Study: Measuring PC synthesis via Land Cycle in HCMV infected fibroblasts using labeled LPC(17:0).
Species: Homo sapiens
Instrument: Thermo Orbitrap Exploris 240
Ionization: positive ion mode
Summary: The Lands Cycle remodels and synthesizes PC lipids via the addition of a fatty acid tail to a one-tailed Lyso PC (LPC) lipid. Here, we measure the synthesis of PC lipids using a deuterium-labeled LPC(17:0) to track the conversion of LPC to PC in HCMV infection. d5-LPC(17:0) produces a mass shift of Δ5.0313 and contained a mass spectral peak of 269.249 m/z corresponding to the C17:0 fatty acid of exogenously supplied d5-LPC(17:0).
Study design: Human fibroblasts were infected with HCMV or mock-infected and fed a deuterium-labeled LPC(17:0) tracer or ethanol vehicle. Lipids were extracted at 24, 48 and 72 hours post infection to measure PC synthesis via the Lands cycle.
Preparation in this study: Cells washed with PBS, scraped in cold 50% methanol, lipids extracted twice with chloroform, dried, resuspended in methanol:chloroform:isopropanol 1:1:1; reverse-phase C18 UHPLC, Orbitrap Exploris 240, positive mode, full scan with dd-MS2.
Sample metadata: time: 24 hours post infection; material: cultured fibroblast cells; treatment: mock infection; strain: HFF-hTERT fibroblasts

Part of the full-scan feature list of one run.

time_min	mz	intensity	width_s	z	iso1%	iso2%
6.30	580.9761	7.2e4	4	-	-	-
6.30	268.2999	6.5e4	17	-	-	-
6.30	660.4910	6.3e4	38	-	-	-
6.31	626.5719	2.1e5	8	1	39	-
6.31	592.4703	1.5e5	8	1	35	-
6.31	664.5342	1.1e5	3	1	54	-
6.31	663.5440	9.6e4	5	-	-	-
6.31	544.4573	8.6e4	14	1	50	-
6.32	800.5800	4.9e5	24	1	57	-
6.32	783.5146	4.1e5	6	1	59	14
6.32	778.5596	3.9e5	6	1	49	11
6.32	761.5312	2.3e5	6	1	46	18
6.32	325.2738	1.3e5	8	-	-	-
6.32	823.6030	8.4e4	5	1	52	-
6.32	412.3059	8.2e4	4	-	-	-
6.32	716.2292	6.7e4	5	1	56	-
6.33	494.5659	3.5e5	4	1	35	-
6.33	507.3656	2.8e5	14	-	-	-
6.33	341.2687	2.5e5	14	-	-	-
6.33	840.5705	1.8e5	9	1	45	-
6.33	879.4971	1.7e5	8	1	52	-
6.33	805.4965	1.7e5	6	1	49	-
6.33	714.5074	1.6e5	13	1	43	-
6.33	719.5072	1.3e5	4	-	-	-
6.33	789.5829	1.0e5	23	-	-	-
6.33	421.3299	9.4e4	3	-	-	-
6.33	399.3471	9.1e4	4	-	-	-
6.33	850.6190	8.3e4	6	1	70	-
6.33	773.5298	8.1e4	6	-	-	-
6.33	873.4832	7.8e4	6	-	-	-
6.33	522.4426	7.1e4	14	-	-	-
6.33	687.5436	7.0e4	6	-	-	-
6.34	852.5598	6.0e5	6	1	49	18
6.34	857.5151	4.7e5	7	1	49	-
6.34	575.5034	4.0e5	8	-	-	-
6.34	835.5334	2.5e5	6	1	57	-
6.34	845.5255	1.1e5	9	-	-	-
6.34	743.5217	8.6e4	6	-	-	-
6.34	900.5601	8.4e4	6	1	65	-
6.34	524.4047	7.3e4	4	2	69	-
6.34	1229.7718	6.9e4	4	-	-	-
6.36	799.6409	2.2e5	4	1	53	29
6.36	765.5124	1.1e5	6	1	53	-
6.36	893.5146	9.7e4	7	1	40	-
6.36	1251.7536	7.6e4	3	-	-	-
6.36	1047.8026	7.1e4	3	-	-	-
6.37	697.5255	8.5e5	6	1	46	9
6.37	599.5034	1.5e5	4	-	-	-
6.38	876.5595	3.7e5	4	1	42	-
6.38	881.5144	2.3e5	5	1	52	-
6.38	576.5070	1.6e5	6	-	-	-
6.38	1241.7729	1.4e5	4	1	50	-
6.38	859.5281	1.3e5	6	1	41	-
6.38	888.5593	1.2e5	8	1	54	-
6.38	694.5224	1.1e5	4	-	-	-
6.38	508.3689	1.1e5	13	-	-	-
6.38	387.2638	8.2e4	6	-	-	-
6.39	1090.6675	2.4e5	4	1	53	-
6.39	608.4652	2.3e5	9	1	32	-
6.39	1072.6577	1.3e5	4	1	69	-
6.39	1263.7547	1.1e5	4	1	80	-
6.39	1041.7054	1.1e5	4	-	-	-
6.39	1006.6663	9.6e4	4	1	82	-
6.39	1114.6468	9.4e4	5	1	67	-
6.39	903.4967	8.6e4	5	1	53	-
6.39	1108.6296	7.4e4	4	1	108	-
6.39	705.5543	6.8e4	6	-	-	-
6.40	771.5145	3.4e5	6	1	49	-
6.40	793.6110	9.7e4	15	-	-	-
6.41	766.5599	2.3e5	7	1	54	-
6.41	708.4893	1.1e5	3	-	-	-
6.41	1183.7666	1.1e5	4	1	64	-
6.41	793.4976	1.0e5	5	-	-	-
6.41	373.3676	9.8e4	3	-	-	-
6.41	588.5093	8.3e4	11	-	-	-
6.41	313.2737	7.1e4	13	-	-	-
6.41	735.5732	6.4e4	4	-	-	-
6.42	395.3497	1.9e5	4	-	-	-
6.42	749.5294	1.5e5	6	1	74	-
6.42	900.6020	8.9e4	3	1	50	-
6.42	502.3933	8.1e4	3	2	69	-
6.42	1205.7490	6.9e4	3	-	-	-
6.42	573.4916	6.9e4	9	-	-	-
6.42	724.4891	6.6e4	13	-	-	-
6.43	840.5583	3.9e5	6	1	49	-
6.43	634.4807	3.4e5	8	1	37	-
6.43	563.5033	3.4e5	7	1	45	-
6.43	695.5388	3.4e5	9	-	-	-
6.43	823.5326	2.3e5	7	1	52	-
6.43	926.5753	2.1e5	6	1	49	-
6.43	864.5592	2.0e5	4	-	-	-
6.43	869.5142	1.6e5	4	1	60	-
6.43	816.5750	1.6e5	9	1	53	-
6.43	878.6196	1.4e5	3	1	50	-
6.43	931.5291	1.3e5	6	1	74	-
6.43	1003.7769	1.2e5	4	1	65	-
6.43	876.6324	8.8e4	9	-	-	-
6.43	620.5096	8.1e4	3	-	-	-
6.43	712.4887	7.6e4	11	-	-	-
6.43	327.2895	6.3e4	8	-	-	-
6.44	755.6168	1.8e5	4	-	-	-
6.44	604.5412	1.0e5	4	1	44	-
6.44	756.4791	9.0e4	19	-	-	-
6.45	845.5137	3.8e5	6	1	48	-
6.45	867.4957	1.2e5	5	1	56	-
6.46	907.5307	9.1e5	5	1	60	16
6.46	700.4891	4.0e5	8	1	35	-
6.46	696.5413	1.4e5	12	-	-	-
6.46	781.6110	1.1e5	6	1	48	-
6.46	734.5683	7.4e4	9	-	-	-
6.47	683.5384	6.5e5	7	1	43	14
6.47	625.5190	4.1e5	5	1	42	-
6.47	885.5490	3.3e5	6	1	65	25
6.47	929.5125	2.9e5	5	1	64	-
6.47	738.5645	2.1e5	6	1	35	-
6.47	780.5400	1.6e5	22	1	51	-
6.47	798.5638	1.6e5	37	-	-	-
6.47	421.3652	1.3e5	4	-	-	-
6.47	804.5744	1.1e5	6	1	67	-
6.47	534.4518	1.0e5	9	1	37	-
6.47	791.5291	1.0e5	5	-	-	-
6.47	761.5526	8.6e4	11	-	-	-
6.47	768.4768	8.6e4	9	-	-	-
6.47	755.5944	8.5e4	6	-	-	-
6.47	399.3833	8.2e4	3	-	-	-
6.47	810.5340	6.9e4	6	-	-	-
6.48	723.5409	6.9e5	7	1	48	14
6.48	415.3782	1.9e5	4	-	-	-
6.48	824.5794	1.4e5	18	1	64	-
6.48	433.3311	1.4e5	12	1	35	-
6.48	273.0909	1.4e5	4	-	-	-
6.48	806.5551	1.2e5	9	-	-	-
6.48	769.6111	1.1e5	8	-	-	-
6.48	753.5261	9.9e4	6	-	-	-
6.48	516.4987	8.5e4	3	-	-	-
6.48	809.5293	8.3e4	8	-	-	-
6.48	662.5121	8.1e4	11	-	-	-
6.48	822.5636	7.2e4	17	-	-	-
6.48	1195.7665	6.9e4	3	-	-	-
6.48	760.5843	6.6e4	14	-	-	-
6.48	923.4983	6.5e4	4	-	-	-
6.48	785.5121	6.3e4	4	-	-	-
6.48	498.3998	6.3e4	58	-	-	-
6.49	339.2894	8.8e5	6	1	25	-
6.49	775.5468	8.1e5	4	1	42	13
6.49	819.5127	4.3e5	5	1	52	-
6.49	437.3601	4.2e5	4	-	-	-
6.49	959.7504	3.2e5	4	1	46	-
6.49	757.5372	2.3e5	9	1	51	-
6.49	397.3677	2.0e5	4	-	-	-
6.49	876.6689	1.4e5	4	1	63	-
6.49	742.6193	1.1e5	4	1	63	-
6.49	432.4049	9.7e4	4	-	-	-
6.49	708.5511	9.5e4	8	-	-	-
6.49	484.3843	7.9e4	31	-	-	-
6.49	492.4268	7.2e4	29	-	-	-
6.50	734.4969	1.8e5	14	1	48	-
6.50	554.5143	1.6e5	4	1	43	-
6.50	887.5002	1.4e5	6	1	51	-
6.50	782.5342	7.0e4	14	-	-	-
6.50	524.4672	7.0e4	4	-	-	-
6.50	767.5954	6.8e4	17	-	-	-
6.50	274.2740	6.8e4	49	-	-	-
6.50	390.3135	6.7e4	5	-	-	-
6.51	568.4571	4.2e5	4	1	43	-
6.51	813.4978	7.4e4	4	-	-	-
6.51	828.5689	6.7e4	10	-	-	-
6.51	650.5117	6.2e4	9	-	-	-
6.52	866.5752	7.4e5	9	1	59	17
6.52	871.5310	6.5e5	8	1	55	-
6.52	1026.6931	5.8e5	4	1	64	23
6.52	366.3730	5.5e5	5	1	34	-
6.52	803.5988	4.6e5	13	-	-	-
6.52	589.5189	4.6e5	9	1	46	-
6.52	1048.6753	4.6e5	4	1	62	23
6.52	928.5894	1.9e5	6	-	-	-
6.53	801.5524	5.1e5	4	1	51	22
6.53	699.5410	3.7e5	6	1	52	-
6.53	849.5492	3.4e5	9	1	60	-
6.53	919.5301	2.9e5	5	1	58	-
6.53	885.6462	2.3e5	4	1	56	-
6.53	637.5193	1.1e5	3	1	44	-
6.53	684.4574	1.1e5	6	-	-	-
6.53	1265.7706	1.1e5	4	1	66	-
6.53	1243.7878	7.8e4	4	-	-	-
6.53	674.5561	6.9e4	4	-	-	-
6.53	843.5960	6.3e4	3	-	-	-
6.54	399.1779	5.1e5	82	-	-	-
6.54	914.5754	4.2e5	5	1	70	-
6.54	662.4760	1.9e5	8	1	61	-
6.54	893.5128	1.7e5	9	1	68	-
6.54	844.6122	1.3e5	2	-	-	-
6.54	933.5471	1.1e5	7	1	68	-
6.54	941.5121	8.4e4	7	-	-	-
6.54	952.5946	7.0e4	3	-	-	-
6.55	610.5770	3.3e5	4	1	41	-
6.55	240.2686	2.0e5	4	-	-	-
6.55	974.6691	1.5e5	4	-	-	-
6.55	924.2705	1.1e5	4	-	-	-
6.55	750.5051	9.2e4	10	-	-	-
6.55	911.4984	9.1e4	5	-	-	-
6.57	613.5190	9.2e5	4	1	36	-
6.57	873.5488	8.7e5	4	1	53	-
6.57	711.5397	5.7e5	5	1	34	-
6.57	917.5127	4.4e5	6	1	52	-
6.57	741.5516	2.5e5	6	-	-	-
6.57	445.3675	2.4e5	6	-	-	-
6.57	480.4046	1.4e5	4	-	-	-
6.57	900.5629	1.2e5	9	1	67	-
6.57	925.2708	1.2e5	4	1	76	-
6.57	490.4618	1.1e5	3	-	-	-
6.57	711.5879	9.1e4	4	-	-	-
6.58	802.5955	9.3e5	13	-	-	-
6.58	726.5046	8.9e5	10	-	-	-
6.58	536.5037	5.1e5	7	1	39	-
6.58	463.3782	4.0e5	5	1	29	-
6.58	760.5127	2.0e5	14	-	-	-
6.58	794.4923	2.0e5	10	1	37	-
6.58	576.4965	1.8e5	8	-	-	-
6.58	1277.7706	9.3e4	3	-	-	-
6.58	985.4999	7.7e4	5	1	83	-
6.58	950.6692	7.1e4	7	-	-	-
6.58	686.5561	7.0e4	3	-	-	-
6.58	618.5502	7.0e4	3	-	-	-
6.59	1060.6752	6.4e5	5	1	66	21
6.59	785.5304	2.9e5	5	-	-	-
6.59	915.7237	2.0e5	4	1	66	-
6.59	655.6347	2.0e5	13	1	62	-
6.59	763.5462	1.5e5	4	1	57	-
6.59	327.2894	9.1e4	8	-	-	-
6.59	975.6728	7.9e4	4	-	-	-
6.59	738.6242	7.7e4	6	-	-	-
6.60	830.5899	1.2e5	5	1	65	-
6.60	479.3195	1.1e5	21	-	-	-
6.60	460.3058	8.8e4	39	-	-	-
6.61	727.5081	3.9e5	10	-	-	-
6.61	666.6035	2.8e5	6	1	43	-
6.61	818.5899	2.7e5	9	1	53	28
6.61	780.5738	2.2e5	5	1	46	-
6.61	823.5450	2.0e5	8	-	-	-
6.61	365.3051	9.6e4	5	-	-	-
6.61	546.3597	6.7e4	17	-	-	-
6.62	881.5129	4.4e5	6	1	56	-
6.62	469.3651	2.5e5	4	-	-	-
6.62	938.6696	1.8e5	4	1	43	-
6.62	401.2791	1.6e5	6	-	-	-
6.62	962.6696	1.4e5	4	1	59	-
6.62	761.5154	1.1e5	14	-	-	-
6.62	875.4988	1.1e5	4	1	50	-
6.62	949.4998	1.1e5	6	-	-	-
6.62	973.4996	9.2e4	4	1	78	-
6.63	861.5482	7.8e5	4	1	54	-
6.63	548.5036	4.9e5	4	1	40	-
6.63	905.5127	3.8e5	4	1	53	-
6.63	770.4948	2.0e5	11	-	-	-
6.63	736.4914	1.6e5	6	1	32	-
6.63	470.3686	1.4e5	4	-	-	-
6.63	582.5500	1.1e5	4	-	-	-
6.63	899.5007	9.6e4	5	-	-	-
6.63	517.4465	8.6e4	28	-	-	-
6.63	534.4880	8.3e4	3	-	-	-
6.63	784.5492	7.6e4	6	-	-	-
6.63	840.5869	6.6e4	3	-	-	-
6.64	778.5378	5.0e5	10	1	45	-
6.64	916.5909	4.9e5	5	1	59	25
6.64	921.5470	2.8e5	6	1	64	35
6.64	749.5154	2.2e5	16	-	-	-
6.64	734.5694	1.8e5	4	-	-	-
6.64	480.4176	1.8e5	4	-	-	-
6.64	639.5348	1.4e5	4	1	55	-
6.64	378.3135	1.2e5	5	-	-	-
6.64	824.5486	1.2e5	5	-	-	-
6.64	528.4060	1.1e5	9	-	-	-
6.64	472.3552	9.9e4	4	-	-	-
6.64	485.2729	9.2e4	21	-	-	-
6.65	688.4915	4.5e5	10	-	-	-
6.65	710.4731	1.8e5	8	-	-	-
6.65	943.5274	1.3e5	5	-	-	-
6.65	696.5470	8.9e4	6	-	-	-
6.65	796.6308	7.1e4	4	-	-	-
6.65	425.1743	6.6e4	9	-	-	-
6.66	738.5482	3.3e5	4	1	53	-
6.66	899.5642	1.8e5	4	-	-	-
6.66	715.5081	1.6e5	6	-	-	-
6.66	796.5497	7.0e4	4	-	-	-
6.67	512.5033	2.5e5	6	1	31	-
6.67	871.6982	1.9e5	4	1	47	-
6.67	1209.7840	1.6e5	3	1	68	-
6.67	395.2259	1.2e5	54	-	-	-
6.67	834.5281	1.1e5	11	-	-	-
6.67	771.4978	9.6e4	8	-	-	-
6.67	489.4154	7.8e4	53	-	-	-
6.67	492.4248	6.5e4	6	-	-	-
6.68	689.4948	2.2e5	9	-	-	-
6.68	790.5951	2.0e5	11	-	-	-
6.68	737.5551	1.6e5	7	-	-	-
6.68	782.4937	1.6e5	10	-	-	-
6.68	712.4913	1.6e5	5	1	36	-
6.68	753.5461	1.5e5	12	-	-	-
6.68	817.6117	9.9e4	17	-	-	-
6.69	767.5412	1.1e5	7	-	-	-
6.70	907.5281	5.4e5	5	1	42	-
6.70	750.5637	4.9e5	8	-	-	-
6.70	449.1145	1.6e5	4	-	-	-
6.70	447.0991	1.4e5	5	-	-	-
6.70	806.5907	1.4e5	4	-	-	-
6.70	864.6405	1.3e5	3	-	-	-
6.70	884.6832	1.1e5	4	-	-	-
6.70	357.0493	9.4e4	4	-	-	-
6.71	373.0442	8.7e5	5	1	21	-
6.71	654.6030	5.9e5	4	1	45	-
6.71	748.5121	5.8e5	15	-	-	-
6.71	342.0170	5.8e5	4	-	-	-
6.71	401.0755	5.2e5	4	1	27	-
6.71	357.0128	5.0e5	6	1	28	-
6.71	466.1398	4.3e5	4	-	-	-
6.71	433.0826	3.3e5	4	-	-	-
6.71	878.6487	3.1e5	8	1	53	-
6.71	225.0430	3.1e5	4	-	-	-
6.71	343.0148	2.9e5	5	-	-	-
6.71	489.1461	2.8e5	4	1	47	-
6.71	638.6558	2.7e5	4	-	-	-
6.71	809.5739	1.9e5	5	-	-	-
6.71	886.6227	1.7e5	4	-	-	-
6.71	227.0222	1.5e5	4	-	-	-
6.71	901.5145	1.3e5	4	-	-	-
6.71	656.5825	9.6e4	9	-	-	-
6.71	344.9764	8.7e4	3	-	-	-
6.72	736.5758	7.6e5	21	-	-	-
6.72	342.9971	2.8e5	4	-	-	-
6.72	722.5900	2.4e5	6	-	-	-
6.72	820.5095	2.2e5	6	-	-	-
6.72	324.9866	2.2e5	5	-	-	-
6.72	299.0616	1.4e5	6	-	-	-
6.72	568.3632	1.4e5	26	-	-	-
6.72	796.5111	1.2e5	7	-	-	-
6.72	795.6264	1.1e5	8	-	-	-
6.72	784.5838	1.1e5	3	-	-	-
6.72	550.3528	1.1e5	4	-	-	-
6.73	1062.6908	7.5e5	4	1	75	-
6.73	766.5622	2.9e5	2	-	-	-
6.73	700.2538	8.5e4	35	-	-	-
6.74	522.5970	7.7e5	5	1	35	-
6.74	932.5304	3.3e5	8	-	-	-
6.74	632.5287	3.0e5	6	-	-	-
6.74	808.5098	2.9e5	13	-	-	-
6.74	713.5560	2.0e5	4	-	-	-
6.74	594.4860	1.9e5	4	-	-	-
6.74	355.0699	1.9e5	6	-	-	-
6.74	883.6788	1.7e5	6	-	-	-
6.74	651.5348	1.7e5	2	-	-	-
6.74	799.5318	1.5e5	3	-	-	-
6.74	842.5768	1.5e5	4	-	-	-
6.75	804.5527	9.5e5	8	1	68	-
6.75	928.5908	7.6e5	6	1	59	-
6.75	721.5847	6.0e5	6	-	-	-
6.75	933.5462	4.3e5	4	1	46	-
6.75	698.4737	3.3e5	4	-	-	-
6.75	826.5954	2.8e5	13	-	-	-
6.75	721.4614	2.3e5	3	-	-	-
6.75	825.5443	1.8e5	4	-	-	-
6.76	664.5269	8.5e5	6	1	45	-
6.76	792.5537	8.1e5	9	-	-	-
6.76	755.5415	8.0e5	9	-	-	-
6.76	757.0426	3.9e5	4	-	-	-
6.76	733.0378	3.3e5	5	-	-	-
6.76	1612.1144	3.0e5	3	-	-	-
6.76	762.5045	2.6e5	9	-	-	-
6.76	698.2554	2.6e5	14	-	-	-
6.76	816.5418	1.8e5	4	-	-	-
6.77	532.4475	5.4e5	8	-	-	-
6.77	931.5265	5.0e5	6	-	-	-
6.77	1235.7998	4.3e5	6	1	41	-
6.77	861.5339	3.9e5	4	-	-	-
6.77	828.5424	2.8e5	4	2	120	-
6.77	775.5296	2.5e5	11	-	-	-
6.77	828.6094	2.1e5	4	-	-	-
6.77	513.4145	1.8e5	11	-	-	-
6.77	809.5131	1.7e5	5	-	-	-
6.78	676.4913	7.9e5	7	-	-	-
6.78	726.0588	7.5e5	4	-	-	-
6.78	1052.7101	6.9e5	4	1	43	-
6.78	787.5274	6.2e5	6	-	-	-
6.78	788.5324	5.6e5	3	-	-	-
6.78	743.5855	4.1e5	6	-	-	-
6.78	1074.6925	3.7e5	5	-	-	-
6.78	988.6858	3.6e5	4	-	-	-
6.78	739.5097	3.4e5	11	-	-	-
6.78	1406.1424	3.1e5	4	-	-	-
6.78	827.6673	2.9e5	5	-	-	-
6.78	797.5840	2.6e5	9	-	-	-
6.78	520.3628	2.5e5	19	-	-	-
6.78	551.3708	2.4e5	11	-	-	-
6.78	714.5626	2.4e5	5	-	-	-
6.78	751.5680	2.1e5	18	-	-	-
6.78	437.2725	1.9e5	8	-	-	-
6.78	638.4984	1.6e5	6	-	-	-
6.80	341.2686	3.5e5	10	-	-	-
6.80	723.0491	2.9e5	5	-	-	-
6.81	371.3063	1.7e5	8	-	-	-
